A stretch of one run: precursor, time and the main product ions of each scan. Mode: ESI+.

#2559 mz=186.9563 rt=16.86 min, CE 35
mz | 97.054 | 115.004 | 125.127 | 129.074 | 143.021 | 145.949 | 163.952
Int. | 16 | 30 | 23 | 9 | 21 | 100 | 9

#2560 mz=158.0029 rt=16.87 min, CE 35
mz | 107.047 | 117.009
Int. | 30 | 100

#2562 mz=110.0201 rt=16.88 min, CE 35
mz | 89.580 | 98.432
Int. | 100 | 36

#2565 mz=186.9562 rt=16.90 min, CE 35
mz | 97.072 | 114.999 | 125.009 | 128.978 | 142.973 | 145.952 | 163.877
Int. | 16 | 29 | 23 | 9 | 22 | 100 | 9

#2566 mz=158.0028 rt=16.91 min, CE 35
mz | 107.037 | 117.041
Int. | 29 | 100

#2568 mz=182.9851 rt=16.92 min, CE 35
mz | 139.108 | 142.009 | 159.854
Int. | 6 | 100 | 2

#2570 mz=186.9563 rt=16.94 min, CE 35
mz | 97.018 | 115.015 | 125.015 | 129.041 | 142.985 | 144.023 | 145.930 | 146.987 | 163.908 | 169.044
Int. | 17 | 30 | 23 | 9 | 18 | 2 | 100 | 4 | 10 | 3

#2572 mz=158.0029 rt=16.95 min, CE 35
mz | 107.031 | 117.042
Int. | 29 | 100

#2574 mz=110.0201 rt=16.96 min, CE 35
mz | 97.978
Int. | 100

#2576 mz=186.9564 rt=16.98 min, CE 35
mz | 97.040 | 114.980 | 125.028 | 129.063 | 142.179 | 143.025 | 145.972 | 147.062 | 163.900 | 169.108
Int. | 18 | 29 | 25 | 10 | 4 | 20 | 100 | 4 | 9 | 4

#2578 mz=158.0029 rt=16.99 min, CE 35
mz | 107.067 | 117.037
Int. | 30 | 100

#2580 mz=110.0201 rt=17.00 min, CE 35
mz | 89.732 | 98.400
Int. | 100 | 19

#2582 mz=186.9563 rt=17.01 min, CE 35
mz | 97.053 | 115.004 | 125.000 | 129.087 | 142.150 | 143.048 | 145.982 | 146.990 | 163.926 | 169.103
Int. | 18 | 28 | 23 | 8 | 3 | 19 | 100 | 4 | 9 | 2

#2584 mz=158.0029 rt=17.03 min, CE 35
mz | 107.059 | 117.030
Int. | 35 | 100

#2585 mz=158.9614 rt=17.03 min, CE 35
mz | 97.052 | 100.986 | 107.015 | 114.925 | 117.078 | 118.021 | 129.037
Int. | 100 | 4 | 7 | 20 | 21 | 9 | 7

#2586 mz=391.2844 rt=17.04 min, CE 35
mz | 149.062 | 167.027 | 260.164 | 278.984 | 349.985
Int. | 100 | 19 | 9 | 32 | 2

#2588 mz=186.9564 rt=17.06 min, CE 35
mz | 97.024 | 115.029 | 125.033 | 128.993 | 142.050 | 143.015 | 145.956 | 147.025 | 163.883 | 169.169
Int. | 17 | 28 | 23 | 9 | 3 | 19 | 100 | 4 | 9 | 2

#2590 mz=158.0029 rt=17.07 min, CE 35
mz | 107.130 | 117.006
Int. | 30 | 100

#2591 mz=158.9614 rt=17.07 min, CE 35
mz | 77.091 | 97.028 | 101.085 | 107.024 | 114.940 | 117.061 | 118.099 | 129.049
Int. | 3 | 100 | 3 | 5 | 20 | 14 | 9 | 8

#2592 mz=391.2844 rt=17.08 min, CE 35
mz | 149.059 | 167.088 | 259.981 | 260.749 | 278.846
Int. | 100 | 20 | 4 | 5 | 30

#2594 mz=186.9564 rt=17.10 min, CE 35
mz | 97.051 | 115.009 | 125.050 | 128.999 | 142.140 | 142.995 | 145.947 | 146.996 | 163.893 | 169.180
Int. | 17 | 27 | 23 | 8 | 3 | 20 | 100 | 4 | 9 | 3

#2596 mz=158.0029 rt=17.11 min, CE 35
mz | 107.002 | 117.029
Int. | 32 | 100

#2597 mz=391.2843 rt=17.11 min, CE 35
mz | 149.084 | 167.094 | 259.807 | 279.012 | 373.113
Int. | 100 | 20 | 5 | 27 | 3

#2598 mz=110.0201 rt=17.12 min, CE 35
mz | 89.751 | 98.437
Int. | 100 | 23

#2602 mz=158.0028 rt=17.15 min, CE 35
mz | 107.122 | 117.038
Int. | 30 | 100

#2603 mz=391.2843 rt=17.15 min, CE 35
mz | 149.043 | 166.981 | 260.097 | 260.806 | 278.058 | 278.914
Int. | 100 | 22 | 5 | 3 | 3 | 28

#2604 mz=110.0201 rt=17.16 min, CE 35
mz | 81.024 | 105.020 | 107.086
Int. | 52 | 100 | 74

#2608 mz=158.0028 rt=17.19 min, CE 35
mz | 107.059 | 117.031
Int. | 32 | 100

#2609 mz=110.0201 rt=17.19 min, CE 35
mz | 89.605 | 98.390
Int. | 100 | 36

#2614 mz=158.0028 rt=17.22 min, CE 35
mz | 107.054 | 117.023
Int. | 29 | 100

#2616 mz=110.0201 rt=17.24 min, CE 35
mz | 89.607 | 98.409
Int. | 100 | 36

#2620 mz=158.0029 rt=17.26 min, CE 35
mz | 107.073 | 117.028
Int. | 30 | 100

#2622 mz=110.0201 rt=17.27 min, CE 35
mz | 89.589 | 98.371
Int. | 100 | 33

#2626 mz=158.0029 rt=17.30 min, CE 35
mz | 107.031 | 117.035
Int. | 29 | 100

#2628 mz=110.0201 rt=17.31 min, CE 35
mz | 89.704 | 98.387
Int. | 100 | 24

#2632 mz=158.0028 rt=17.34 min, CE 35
mz | 107.061 | 117.058
Int. | 28 | 100

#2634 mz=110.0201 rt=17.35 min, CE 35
mz | 94.897 | 105.066 | 106.145 | 107.046
Int. | 20 | 42 | 100 | 38

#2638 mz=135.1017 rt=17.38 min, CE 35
mz | 107.137 | 117.083
Int. | 10 | 100

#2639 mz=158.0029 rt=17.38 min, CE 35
mz | 107.123 | 117.032
Int. | 31 | 100

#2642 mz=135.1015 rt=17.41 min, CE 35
mz | 73.140 | 89.125 | 117.157
Int. | 57 | 100 | 55

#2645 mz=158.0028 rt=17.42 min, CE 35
mz | 107.048 | 117.019
Int. | 31 | 100

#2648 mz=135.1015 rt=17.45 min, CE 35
mz | 89.102 | 117.143
Int. | 100 | 54

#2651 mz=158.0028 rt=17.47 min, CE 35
mz | 107.021 | 117.003
Int. | 30 | 100

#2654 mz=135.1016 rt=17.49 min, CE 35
mz | 73.205 | 89.132 | 117.111
Int. | 54 | 100 | 58

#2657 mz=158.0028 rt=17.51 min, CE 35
mz | 107.078 | 117.092
Int. | 31 | 100

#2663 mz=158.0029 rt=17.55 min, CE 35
mz | 107.019 | 117.030
Int. | 29 | 100

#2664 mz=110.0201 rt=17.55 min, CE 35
mz | 68.021 | 102.965 | 106.082 | 107.012
Int. | 86 | 29 | 39 | 100

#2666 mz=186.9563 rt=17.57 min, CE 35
mz | 97.052 | 115.020 | 125.007 | 129.095 | 143.016 | 145.937 | 147.036 | 163.931 | 169.206
Int. | 18 | 30 | 24 | 9 | 20 | 100 | 4 | 11 | 3

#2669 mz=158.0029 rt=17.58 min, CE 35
mz | 107.069 | 117.047
Int. | 30 | 100

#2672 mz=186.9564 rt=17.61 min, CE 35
mz | 97.042 | 114.989 | 125.071 | 128.988 | 142.089 | 143.033 | 145.984 | 147.076 | 163.977 | 169.198
Int. | 17 | 30 | 25 | 8 | 3 | 21 | 100 | 5 | 11 | 4

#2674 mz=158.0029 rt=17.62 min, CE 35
mz | 107.050 | 117.059
Int. | 30 | 100

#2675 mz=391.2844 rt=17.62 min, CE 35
mz | 149.070 | 167.001 | 259.763 | 278.288 | 279.015
Int. | 100 | 22 | 4 | 7 | 20

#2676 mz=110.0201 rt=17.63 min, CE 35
mz | 65.885 | 67.036 | 105.019 | 106.044
Int. | 8 | 24 | 100 | 9

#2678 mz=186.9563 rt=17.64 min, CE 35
mz | 97.013 | 115.001 | 125.018 | 128.989 | 142.009 | 143.015 | 145.949 | 147.030 | 163.923 | 169.023
Int. | 18 | 28 | 24 | 8 | 2 | 20 | 100 | 5 | 11 | 4

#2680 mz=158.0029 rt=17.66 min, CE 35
mz | 107.019 | 117.013
Int. | 30 | 100

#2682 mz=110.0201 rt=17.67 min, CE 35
mz | 66.068 | 67.070 | 82.043 | 105.002
Int. | 16 | 43 | 66 | 100

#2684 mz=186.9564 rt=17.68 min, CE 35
mz | 97.036 | 114.960 | 124.994 | 129.002 | 142.007 | 143.003 | 145.980 | 147.047 | 163.927 | 169.082
Int. | 17 | 31 | 24 | 9 | 3 | 20 | 100 | 5 | 10 | 3

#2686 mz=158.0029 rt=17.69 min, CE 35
mz | 107.044 | 117.038
Int. | 33 | 100

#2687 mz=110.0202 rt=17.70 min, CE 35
mz | 89.629 | 98.366
Int. | 100 | 34

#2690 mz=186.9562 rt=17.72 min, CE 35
mz | 97.059 | 115.042 | 125.005 | 129.048 | 142.168 | 143.049 | 145.985 | 146.949 | 163.917 | 169.119
Int. | 18 | 30 | 24 | 9 | 4 | 20 | 100 | 4 | 10 | 4

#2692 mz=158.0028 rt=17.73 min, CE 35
mz | 107.069 | 117.040
Int. | 29 | 100

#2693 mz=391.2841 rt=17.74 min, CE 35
mz | 149.085 | 167.050 | 244.260 | 260.155 | 260.791 | 262.191 | 279.144
Int. | 100 | 23 | 20 | 4 | 3 | 3 | 19

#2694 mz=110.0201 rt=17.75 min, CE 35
mz | 89.747 | 98.468
Int. | 100 | 22

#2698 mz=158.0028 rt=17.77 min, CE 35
mz | 107.076 | 117.050
Int. | 28 | 100

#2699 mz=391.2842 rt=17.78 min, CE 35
mz | 149.073 | 167.092 | 244.144 | 261.971 | 278.929
Int. | 100 | 23 | 52 | 7 | 27

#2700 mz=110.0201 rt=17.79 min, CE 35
mz | 89.614 | 98.400
Int. | 100 | 35

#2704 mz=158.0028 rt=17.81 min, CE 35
mz | 107.051 | 117.034
Int. | 29 | 100

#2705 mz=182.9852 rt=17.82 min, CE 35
mz | 123.080 | 139.095 | 142.008
Int. | 2 | 8 | 100

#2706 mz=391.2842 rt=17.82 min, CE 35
mz | 149.072 | 167.112 | 244.163 | 260.156 | 260.920 | 262.141 | 278.877 | 372.973
Int. | 100 | 21 | 45 | 7 | 3 | 4 | 33 | 2

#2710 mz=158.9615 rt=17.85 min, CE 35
mz | 97.050 | 101.135 | 107.109 | 115.028 | 117.045 | 118.094 | 128.996
Int. | 100 | 3 | 5 | 19 | 18 | 8 | 8

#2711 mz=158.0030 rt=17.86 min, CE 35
mz | 107.030 | 117.018
Int. | 30 | 100

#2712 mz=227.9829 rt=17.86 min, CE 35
mz | 186.915 | 209.179
Int. | 100 | 2

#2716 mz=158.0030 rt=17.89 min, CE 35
mz | 107.053 | 117.004
Int. | 31 | 100

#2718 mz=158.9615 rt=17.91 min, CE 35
mz | 97.080 | 101.048 | 107.040 | 115.010 | 117.021 | 117.969 | 129.073
Int. | 100 | 3 | 5 | 17 | 15 | 12 | 8

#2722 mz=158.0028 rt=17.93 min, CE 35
mz | 107.036 | 117.031
Int. | 30 | 100

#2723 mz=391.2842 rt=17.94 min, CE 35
mz | 149.059 | 166.987 | 244.181 | 259.196 | 278.054 | 279.058
Int. | 100 | 20 | 5 | 2 | 3 | 25

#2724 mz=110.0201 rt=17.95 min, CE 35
mz | 89.718 | 98.396
Int. | 100 | 23

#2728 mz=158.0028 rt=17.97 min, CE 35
mz | 107.050 | 117.044
Int. | 28 | 100

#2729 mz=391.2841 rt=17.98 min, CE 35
mz | 149.050 | 167.061 | 260.274 | 278.877 | 372.871
Int. | 100 | 23 | 5 | 28 | 2

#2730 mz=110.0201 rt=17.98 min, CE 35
mz | 89.742 | 98.468
Int. | 100 | 24

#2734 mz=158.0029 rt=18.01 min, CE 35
mz | 107.129 | 117.041
Int. | 30 | 100

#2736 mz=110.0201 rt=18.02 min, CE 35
mz | 89.703 | 98.435
Int. | 100 | 23

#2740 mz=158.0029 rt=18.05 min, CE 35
mz | 107.083 | 117.069
Int. | 30 | 100

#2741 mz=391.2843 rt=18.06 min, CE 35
mz | 149.091 | 167.094 | 279.073
Int. | 100 | 22 | 22

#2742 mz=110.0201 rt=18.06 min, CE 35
mz | 69.031 | 93.068 | 106.903
Int. | 75 | 30 | 100

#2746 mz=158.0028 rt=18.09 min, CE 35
mz | 107.039 | 117.035
Int. | 30 | 100

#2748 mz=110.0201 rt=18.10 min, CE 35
mz | 89.621 | 98.485
Int. | 100 | 36

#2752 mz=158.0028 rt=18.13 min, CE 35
mz | 107.038 | 117.053
Int. | 28 | 100

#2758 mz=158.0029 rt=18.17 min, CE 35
mz | 107.043 | 117.004
Int. | 29 | 100

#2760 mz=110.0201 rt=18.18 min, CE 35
mz | 89.621 | 98.455
Int. | 100 | 33

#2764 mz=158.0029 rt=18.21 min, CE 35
mz | 107.054 | 117.039
Int. | 31 | 100

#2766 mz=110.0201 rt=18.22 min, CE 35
mz | 89.622 | 98.452
Int. | 100 | 38

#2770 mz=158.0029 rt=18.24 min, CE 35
mz | 107.041 | 117.058
Int. | 31 | 100

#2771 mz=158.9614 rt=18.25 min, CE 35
mz | 97.041 | 100.995 | 107.029 | 114.906 | 117.083 | 118.039 | 129.006
Int. | 100 | 3 | 7 | 20 | 21 | 8 | 8

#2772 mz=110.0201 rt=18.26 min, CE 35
mz | 89.608 | 98.372
Int. | 100 | 24

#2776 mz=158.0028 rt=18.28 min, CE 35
mz | 107.057 | 117.026
Int. | 29 | 100

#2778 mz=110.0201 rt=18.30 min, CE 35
mz | 81.032 | 104.905 | 106.900
Int. | 77 | 60 | 100

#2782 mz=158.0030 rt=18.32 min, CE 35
mz | 107.056 | 117.049
Int. | 31 | 100

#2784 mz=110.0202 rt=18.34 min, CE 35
mz | 97.921
Int. | 100

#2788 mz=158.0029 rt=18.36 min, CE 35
mz | 107.010 | 117.026
Int. | 31 | 100

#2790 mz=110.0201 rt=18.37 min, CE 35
mz | 66.097 | 81.013 | 104.922
Int. | 100 | 69 | 19

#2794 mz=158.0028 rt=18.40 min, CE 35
mz | 107.036 | 117.024
Int. | 31 | 100

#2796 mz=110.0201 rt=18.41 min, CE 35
mz | 80.930 | 105.916 | 108.072
Int. | 60 | 14 | 100

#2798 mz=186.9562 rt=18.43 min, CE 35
mz | 97.042 | 114.999 | 124.956 | 129.002 | 142.128 | 143.071 | 145.977 | 146.980 | 163.890
Int. | 17 | 29 | 23 | 9 | 3 | 21 | 100 | 5 | 10

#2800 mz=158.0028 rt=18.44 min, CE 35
mz | 107.042 | 117.002
Int. | 30 | 100

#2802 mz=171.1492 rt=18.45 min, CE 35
mz | 77.010 | 96.945 | 111.148 | 112.052 | 125.046 | 130.134 | 135.170 | 143.112 | 153.104 | 156.082
Int. | 9 | 6 | 16 | 6 | 19 | 57 | 8 | 17 | 100 | 6

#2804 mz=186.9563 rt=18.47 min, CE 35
mz | 97.049 | 115.004 | 125.042 | 129.060 | 143.001 | 145.962 | 147.105 | 163.963 | 169.110
Int. | 16 | 28 | 24 | 9 | 19 | 100 | 4 | 9 | 3

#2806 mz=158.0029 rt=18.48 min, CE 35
mz | 107.044 | 117.041
Int. | 30 | 100

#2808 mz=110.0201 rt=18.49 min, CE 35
mz | 66.069 | 68.976 | 82.115 | 106.987
Int. | 99 | 82 | 67 | 100

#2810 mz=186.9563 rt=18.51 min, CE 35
mz | 97.041 | 115.011 | 124.998 | 128.986 | 143.019 | 145.939 | 147.017 | 163.899 | 169.127
Int. | 17 | 27 | 23 | 8 | 18 | 100 | 4 | 10 | 2

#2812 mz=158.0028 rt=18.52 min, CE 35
mz | 107.046 | 117.027
Int. | 29 | 100

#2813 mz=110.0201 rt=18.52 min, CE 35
mz | 66.072 | 93.101 | 106.106
Int. | 100 | 51 | 47

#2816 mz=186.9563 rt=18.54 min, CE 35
mz | 97.035 | 115.000 | 125.006 | 128.991 | 143.016 | 145.987 | 147.003 | 163.908 | 169.132
Int. | 17 | 28 | 23 | 10 | 19 | 100 | 4 | 8 | 3

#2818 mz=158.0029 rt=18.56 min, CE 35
mz | 107.072 | 117.016
Int. | 28 | 100

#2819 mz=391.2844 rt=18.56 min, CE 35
mz | 149.084 | 167.098 | 259.938 | 279.053
Int. | 100 | 19 | 3 | 27

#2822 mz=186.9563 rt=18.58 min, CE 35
mz | 97.081 | 114.994 | 125.048 | 129.027 | 142.158 | 142.973 | 145.930 | 146.964 | 163.947 | 169.175
Int. | 17 | 29 | 24 | 9 | 3 | 18 | 100 | 5 | 10 | 3

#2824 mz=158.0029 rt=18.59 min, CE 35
mz | 107.040 | 117.066
Int. | 30 | 100

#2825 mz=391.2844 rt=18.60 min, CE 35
mz | 149.085 | 167.134 | 259.264 | 278.326 | 279.038
Int. | 100 | 23 | 2 | 4 | 28

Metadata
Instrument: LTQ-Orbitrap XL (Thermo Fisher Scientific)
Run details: a blank or control run
Title: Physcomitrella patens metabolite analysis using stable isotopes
